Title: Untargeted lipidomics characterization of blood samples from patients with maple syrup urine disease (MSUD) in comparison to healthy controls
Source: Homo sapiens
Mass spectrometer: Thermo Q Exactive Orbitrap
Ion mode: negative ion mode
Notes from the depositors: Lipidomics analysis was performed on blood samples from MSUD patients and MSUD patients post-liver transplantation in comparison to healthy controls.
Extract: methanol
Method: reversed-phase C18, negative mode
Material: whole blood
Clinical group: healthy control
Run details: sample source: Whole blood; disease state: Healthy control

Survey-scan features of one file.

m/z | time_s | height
614.564 | 245 | 3.4e4
679.550 | 245 | 3.2e4
637.361 | 245 | 3.0e4
691.520 | 245 | 3.0e4
404.267 | 245 | 2.9e4
717.614 | 245 | 2.8e4
283.281 | 245 | 2.7e4
185.111 | 245 | 2.5e4
595.376 | 245 | 2.3e4
339.221 | 245 | 2.3e4
220.996 | 245 | 2.1e4
695.414 | 245 | 2.0e4
470.261 | 245 | 2.0e4
429.286 | 245 | 2.0e4
399.156 | 245 | 1.9e4
555.221 | 245 | 1.9e4
370.305 | 245 | 1.6e4
411.094 | 246 | 4.8e4
536.407 | 246 | 3.5e4
847.582 | 246 | 2.7e4
954.861 | 246 | 2.3e4
729.627 | 246 | 2.1e4
428.874 | 246 | 1.9e4
365.266 | 246 | 1.5e5
159.978 | 246 | 4.7e4
417.341 | 246 | 4.4e4
519.390 | 246 | 2.7e4
399.117 | 246 | 2.2e4
197.118 | 246 | 2.2e4
225.025 | 246 | 2.1e4
678.553 | 246 | 1.9e4
418.975 | 246 | 1.9e4
295.207 | 247 | 4.6e4
290.969 | 247 | 2.0e4
337.185 | 247 | 7.4e4
870.622 | 248 | 1.8e4
792.578 | 248 | 2.2e4
409.146 | 249 | 2.4e4
834.530 | 249 | 2.2e4
317.124 | 249 | 2.0e4
495.442 | 249 | 2.0e4
231.124 | 249 | 1.6e4
519.348 | 249 | 9.5e4
366.270 | 249 | 3.7e4
695.548 | 249 | 2.8e4
179.074 | 249 | 2.4e4
619.484 | 249 | 2.3e4
299.114 | 249 | 1.8e4
586.532 | 250 | 5.0e4
425.110 | 250 | 4.6e4
341.174 | 250 | 3.2e4
439.125 | 250 | 2.8e4
153.868 | 250 | 2.6e4
788.547 | 250 | 2.1e4
389.336 | 250 | 2.0e4
233.103 | 250 | 1.9e4
288.996 | 250 | 1.7e4
627.521 | 250 | 1.8e4
299.099 | 251 | 2.3e4
366.166 | 251 | 1.5e4
759.500 | 251 | 2.5e4
793.535 | 251 | 2.1e4
329.288 | 252 | 2.0e5
700.481 | 252 | 2.9e4
613.396 | 252 | 2.1e4
305.249 | 252 | 2.1e4
283.155 | 252 | 1.6e4
613.560 | 252 | 7.4e4
156.980 | 252 | 7.1e4
510.365 | 252 | 5.1e4
367.262 | 252 | 4.5e4
367.215 | 252 | 2.5e4
535.359 | 252 | 2.5e4
651.521 | 252 | 2.1e4
561.438 | 252 | 2.0e4
197.081 | 252 | 2.0e4
261.135 | 252 | 2.0e4
695.414 | 252 | 1.9e4
275.114 | 252 | 1.8e4
342.200 | 252 | 3.6e4
765.528 | 252 | 1.9e4
303.109 | 252 | 1.7e4
239.202 | 252 | 1.6e4
397.245 | 253 | 2.4e4
239.159 | 253 | 2.2e4
303.145 | 253 | 1.5e4
283.119 | 253 | 2.0e4
470.262 | 253 | 2.0e4
777.564 | 253 | 1.7e4
387.203 | 253 | 1.5e4
359.172 | 254 | 2.2e4
214.153 | 254 | 1.9e4
128.034 | 254 | 1.6e4
209.949 | 254 | 2.6e5
426.136 | 254 | 2.7e4
143.867 | 254 | 2.0e4
343.140 | 254 | 1.9e4
445.240 | 254 | 1.9e4
271.192 | 254 | 1.9e4
135.044 | 254 | 1.7e4
231.124 | 254 | 1.7e4
653.536 | 255 | 2.1e4
184.927 | 255 | 2.1e4
413.222 | 255 | 2.1e4
224.028 | 255 | 1.7e4
329.197 | 255 | 1.6e4
198.113 | 255 | 1.7e4
210.949 | 256 | 3.4e4
412.120 | 256 | 2.4e4
512.362 | 256 | 2.1e4
515.390 | 256 | 2.1e4
678.554 | 256 | 1.9e4
384.079 | 256 | 2.1e4
708.651 | 256 | 1.8e4
509.362 | 257 | 1.3e5
317.161 | 257 | 2.3e4
555.221 | 257 | 2.1e4
481.302 | 257 | 2.3e4
511.359 | 258 | 5.3e4
677.552 | 258 | 3.8e4
385.102 | 258 | 3.0e4
459.226 | 258 | 2.2e4
443.302 | 258 | 2.2e4
288.996 | 258 | 2.0e4
739.512 | 258 | 2.0e4
315.254 | 258 | 1.9e4
271.155 | 258 | 1.8e4
143.867 | 258 | 2.1e4
299.187 | 258 | 1.9e4
233.103 | 258 | 1.9e4
167.833 | 258 | 1.8e4
834.529 | 258 | 1.8e4
536.381 | 259 | 3.4e4
313.192 | 259 | 2.0e4
283.228 | 259 | 2.0e4
423.162 | 259 | 1.7e4
339.233 | 259 | 1.7e4
485.004 | 259 | 7.6e4
551.033 | 259 | 4.6e4
649.010 | 259 | 3.9e4
1405.949 | 259 | 3.1e4
746.987 | 259 | 2.6e4
1305.954 | 259 | 2.6e4
633.036 | 259 | 2.5e4
475.382 | 259 | 2.4e4
595.543 | 259 | 2.4e4
731.014 | 259 | 2.2e4
471.333 | 259 | 1.8e4
557.333 | 260 | 1.8e4
483.152 | 260 | 1.7e4
215.165 | 260 | 2.2e4
653.537 | 260 | 1.7e4
571.349 | 260 | 1.6e4
204.000 | 261 | 1.9e4
313.130 | 261 | 2.0e4
339.183 | 261 | 2.0e4
231.124 | 262 | 1.6e4
454.399 | 262 | 1.5e4
311.188 | 262 | 3.2e4
691.520 | 262 | 2.3e4
339.221 | 262 | 2.2e4
200.092 | 262 | 2.2e4
704.568 | 262 | 1.9e4
739.512 | 262 | 1.8e4
312.299 | 262 | 1.6e4
470.261 | 262 | 1.6e4
261.134 | 263 | 2.0e4
709.563 | 263 | 1.7e4
282.171 | 263 | 1.8e4
743.543 | 263 | 1.6e4
283.155 | 263 | 1.6e4
286.969 | 263 | 1.6e4
850.667 | 263 | 1.6e4
299.187 | 264 | 1.8e4
339.217 | 264 | 1.6e4
387.203 | 264 | 1.5e4
281.187 | 264 | 2.2e4
483.152 | 264 | 2.2e4
290.969 | 264 | 2.0e4
695.415 | 264 | 1.9e4
397.245 | 264 | 1.8e4
469.030 | 265 | 8.0e4
674.220 | 265 | 2.4e4
253.145 | 265 | 2.2e4
225.025 | 265 | 2.2e4
614.563 | 265 | 2.0e4
303.109 | 265 | 1.9e4
247.119 | 265 | 1.8e4
297.171 | 265 | 1.7e4
169.050 | 265 | 1.7e4
309.280 | 265 | 1.7e4
127.039 | 265 | 1.6e4
327.233 | 265 | 1.6e4
202.987 | 265 | 1.4e4
275.114 | 265 | 1.8e4
843.593 | 265 | 1.7e4
299.114 | 265 | 1.5e4
239.202 | 266 | 1.8e4
287.187 | 266 | 1.5e4
275.150 | 267 | 1.6e4
